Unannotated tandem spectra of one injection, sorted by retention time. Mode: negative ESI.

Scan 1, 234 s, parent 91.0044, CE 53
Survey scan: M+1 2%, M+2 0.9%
m/z (Th) = 53.959, 57.856, 60.797, 66.281
int = 89, 83, 100, 87

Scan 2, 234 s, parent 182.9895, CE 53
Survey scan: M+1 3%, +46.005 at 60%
m/z (Th) = 68.996, 112.987
int = 100, 26

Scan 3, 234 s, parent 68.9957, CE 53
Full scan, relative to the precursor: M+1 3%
m/z (Th) = 59.878, 64.539
int = 100, 78

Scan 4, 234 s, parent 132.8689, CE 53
m/z (Th) = 66.025, 68.996, 83.105, 91.992, 112.987, 121.042, 132.869
int = 7, 100, 9, 36, 13, 8, 96

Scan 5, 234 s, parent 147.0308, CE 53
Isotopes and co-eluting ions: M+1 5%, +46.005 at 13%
m/z (Th) = 57.109, 61.304, 63.758, 67.393, 72.168, 79.947, 84.617, 87.830, 91.989
int = 26, 30, 24, 26, 27, 26, 29, 35, 100

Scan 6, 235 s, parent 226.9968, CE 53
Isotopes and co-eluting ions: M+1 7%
m/z (Th) = 76.205, 85.311, 91.990, 127.138, 151.567
int = 91, 87, 100, 78, 86

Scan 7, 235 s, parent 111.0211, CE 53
m/z (Th) = 65.437, 73.069, 87.871, 88.441, 108.438, 111.022
int = 88, 67, 81, 71, 62, 100

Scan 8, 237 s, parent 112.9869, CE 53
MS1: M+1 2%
m/z (Th) = 68.996, 112.987
int = 100, 4

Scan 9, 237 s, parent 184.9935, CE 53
m/z (Th) = 53.930, 58.965, 68.996, 91.992, 173.948
int = 19, 18, 63, 100, 20

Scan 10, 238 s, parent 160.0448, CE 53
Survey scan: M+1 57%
m/z (Th) = 60.817, 64.424, 69.262, 75.027, 85.968, 98.069, 106.344, 150.638
int = 82, 89, 100, 92, 97, 89, 98, 99

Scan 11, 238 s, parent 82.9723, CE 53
m/z (Th) = 58.206
int = 100

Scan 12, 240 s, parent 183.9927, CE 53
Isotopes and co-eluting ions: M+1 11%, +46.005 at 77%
m/z (Th) = 68.996, 69.999, 91.989, 112.987, 113.991
int = 100, 45, 5, 6, 22

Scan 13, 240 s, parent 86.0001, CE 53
m/z (Th) = 54.529, 80.315, 82.712, 86.000
int = 6, 7, 7, 100

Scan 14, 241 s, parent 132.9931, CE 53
m/z (Th) = 64.926, 68.996, 112.987
int = 9, 100, 22

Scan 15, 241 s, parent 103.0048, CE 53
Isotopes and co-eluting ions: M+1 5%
m/z (Th) = 59.014, 61.988, 74.382
int = 100, 12, 11

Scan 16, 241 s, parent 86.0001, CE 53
m/z (Th) = 50.511, 50.663, 57.726, 68.298, 69.555, 78.877
int = 90, 89, 93, 96, 100, 97

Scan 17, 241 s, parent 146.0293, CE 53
m/z (Th) = 91.129, 91.988, 91.994, 96.918
int = 33, 53, 100, 30

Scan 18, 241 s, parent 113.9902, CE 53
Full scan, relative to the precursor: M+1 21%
m/z (Th) = 68.996, 69.999, 73.887, 91.991
int = 100, 97, 87, 88

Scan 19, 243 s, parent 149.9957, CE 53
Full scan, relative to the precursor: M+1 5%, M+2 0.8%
m/z (Th) = 50.244, 51.418, 57.656, 74.262, 91.989, 106.006, 148.360, 149.996
int = 24, 23, 23, 28, 81, 26, 26, 100

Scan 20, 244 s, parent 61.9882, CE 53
m/z (Th) = 61.988
int = 100

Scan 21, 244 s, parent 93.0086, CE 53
m/z (Th) = 64.007, 65.015, 65.998, 76.951, 93.010
int = 23, 68, 26, 22, 100

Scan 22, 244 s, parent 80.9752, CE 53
m/z (Th) = 53.471, 59.128, 63.107
int = 100, 96, 87

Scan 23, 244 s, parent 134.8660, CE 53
m/z (Th) = 65.015, 89.025, 91.993, 92.026, 134.867
int = 16, 38, 43, 27, 100

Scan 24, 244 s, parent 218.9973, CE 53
m/z (Th) = 61.017, 68.996, 91.992, 123.000, 134.856, 139.042
int = 20, 31, 100, 26, 23, 54

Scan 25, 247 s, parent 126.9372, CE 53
m/z (Th) = 51.068, 70.951, 82.947, 91.990
int = 20, 24, 100, 63

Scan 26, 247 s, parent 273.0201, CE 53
m/z (Th) = 51.830, 58.671, 60.124, 68.996, 152.412, 263.004
int = 25, 21, 19, 100, 25, 25

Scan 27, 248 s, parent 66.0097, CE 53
m/z (Th) = 57.768, 66.010
int = 2, 100

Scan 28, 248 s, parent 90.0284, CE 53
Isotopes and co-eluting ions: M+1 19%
m/z (Th) = 90.010, 90.029
int = 53, 100

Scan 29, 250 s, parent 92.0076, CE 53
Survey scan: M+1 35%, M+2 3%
m/z (Th) = 55.536
int = 100

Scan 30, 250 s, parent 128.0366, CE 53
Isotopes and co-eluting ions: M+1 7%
m/z (Th) = 64.842, 69.053, 76.223, 91.992, 97.526, 110.700, 128.037
int = 16, 18, 17, 75, 16, 15, 100

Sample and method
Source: Mus musculus
Mass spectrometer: Thermo Q Exactive Orbitrap
Time: 4 h after injection
Material: duodenum intestinal content
Treatment: vehicle (saline)
Sample: sample source: Intestinal content; treatment group: Vehicle; chromatography: HILIC; Merck SeQuant ZIC-HILIC (150 x 2.1 mm, 5 µm)
Study: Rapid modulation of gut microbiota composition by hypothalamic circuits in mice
